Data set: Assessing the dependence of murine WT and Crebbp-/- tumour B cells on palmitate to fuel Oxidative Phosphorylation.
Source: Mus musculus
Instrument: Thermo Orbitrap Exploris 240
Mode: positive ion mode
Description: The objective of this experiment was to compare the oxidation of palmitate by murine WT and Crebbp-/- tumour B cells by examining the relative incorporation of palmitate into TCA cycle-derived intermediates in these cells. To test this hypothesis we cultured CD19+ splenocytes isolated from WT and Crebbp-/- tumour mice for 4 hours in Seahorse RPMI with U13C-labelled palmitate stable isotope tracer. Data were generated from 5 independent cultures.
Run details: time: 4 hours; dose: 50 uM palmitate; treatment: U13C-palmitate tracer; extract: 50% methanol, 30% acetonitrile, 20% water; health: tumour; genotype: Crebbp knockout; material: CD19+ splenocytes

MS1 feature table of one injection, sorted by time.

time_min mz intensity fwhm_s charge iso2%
5.79 329.280 6.2e4 60 - -
5.79 410.185 5.8e4 21 - -
5.81 508.347 7.8e5 12 1 -
5.81 578.274 1.7e5 25 - -
5.81 627.116 1.5e5 43 - -
5.81 505.222 1.3e5 14 - -
5.81 204.114 9.8e4 18 - -
5.81 164.074 9.5e4 11 - -
5.81 336.148 7.3e4 12 - -
5.82 176.128 4.7e5 10 1 -
5.82 438.305 1.1e5 7 - -
5.82 212.110 8.9e4 15 - -
5.82 212.079 8.5e4 17 - -
5.82 401.195 7.9e4 59 - -
5.82 314.262 6.1e4 6 - -
5.84 175.123 9.3e5 16 - -
5.84 194.102 1.6e5 16 - -
5.84 198.124 1.1e5 60 - -
5.84 212.107 1.0e5 7 - -
5.84 158.081 6.5e4 8 - -
5.84 112.076 5.6e4 11 - -
5.84 239.201 5.3e4 15 - -
5.85 95.061 1.1e6 18 - -
5.85 126.139 6.8e5 8 1 8
5.85 119.081 6.5e5 5 - -
5.85 126.140 3.2e5 5 1 17
5.85 212.138 1.1e5 23 - -
5.85 168.087 7.8e4 13 - -
5.85 381.188 6.3e4 21 - -
5.85 290.072 6.0e4 45 - -
5.87 147.076 1.1e5 10 - -
5.87 173.092 8.4e4 21 - -
5.89 70.065 5.8e5 6 - -
5.89 240.109 1.4e5 12 - -
5.92 116.050 5.6e4 20 - -
5.93 192.123 7.3e4 9 - -
5.95 95.061 8.0e5 14 - -
5.95 121.087 6.9e5 6 - -
5.96 385.197 8.1e4 60 - -
5.98 164.143 5.7e5 42 - -
